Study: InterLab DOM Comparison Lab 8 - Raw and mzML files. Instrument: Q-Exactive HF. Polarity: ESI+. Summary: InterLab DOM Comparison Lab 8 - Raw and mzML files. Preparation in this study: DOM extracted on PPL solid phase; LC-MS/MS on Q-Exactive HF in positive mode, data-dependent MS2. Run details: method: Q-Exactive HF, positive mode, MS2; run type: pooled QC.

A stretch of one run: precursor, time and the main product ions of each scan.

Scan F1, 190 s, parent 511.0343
[256.021, 100]
[156.011, 61]
[108.045, 7]

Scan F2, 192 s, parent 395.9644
[164.040, 100]
[156.011, 80]
[372.948, 47]
[308.986, 36]
[246.986, 25]
[108.045, 23]
[344.954, 21]
[301.694, 7]
[262.981, 6]
[68.050, 5]

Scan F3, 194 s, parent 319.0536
[231.995, 100]
[250.006, 72]
[255.011, 42]
[278.003, 25]
[217.062, 24]
[273.021, 18]
[278.028, 8]
[213.984, 8]
[237.001, 5]

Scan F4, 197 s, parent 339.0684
[316.052, 100]
[84.960, 68]
[218.925, 48]
[298.042, 23]
[288.058, 22]
[334.063, 18]
[102.971, 15]
[339.069, 14]
[306.068, 10]
[301.692, 8]

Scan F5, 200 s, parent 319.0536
[231.995, 100]
[250.006, 68]
[255.011, 50]
[273.021, 21]
[278.027, 9]
[213.985, 8]

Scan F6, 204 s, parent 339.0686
[316.052, 100]
[84.960, 86]
[219.781, 51]
[288.057, 32]
[298.042, 29]
[334.063, 23]
[102.971, 20]
[339.069, 17]
[306.068, 9]
[120.981, 8]

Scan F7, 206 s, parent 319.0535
[231.995, 100]
[250.005, 82]
[255.011, 54]
[273.021, 23]
[278.027, 9]
[213.985, 6]

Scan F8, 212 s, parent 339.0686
[316.052, 100]
[84.960, 85]
[288.058, 28]
[334.064, 24]
[298.042, 22]
[339.069, 19]
[102.971, 18]
[306.068, 13]
[315.886, 11]
[120.982, 7]

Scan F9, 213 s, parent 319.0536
[231.995, 100]
[250.006, 81]
[255.011, 54]
[273.022, 18]
[278.027, 10]
[213.984, 10]

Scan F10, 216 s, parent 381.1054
[202.047, 100]
[311.124, 44]
[214.826, 35]
[118.065, 30]
[329.135, 21]
[214.839, 11]
[105.034, 7]
[358.061, 6]
[340.051, 5]
[301.685, 4]

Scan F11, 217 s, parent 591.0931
[328.050, 100]
[340.051, 58]
[310.040, 56]
[412.035, 41]
[282.045, 18]
[323.048, 17]
[341.059, 16]
[327.042, 15]
[324.055, 14]
[368.045, 13]

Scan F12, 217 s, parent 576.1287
[397.071, 100]
[254.034, 66]
[210.044, 49]
[236.023, 44]
[415.081, 40]
[327.102, 25]
[192.033, 18]
[438.097, 10]
[228.054, 8]
[353.081, 7]
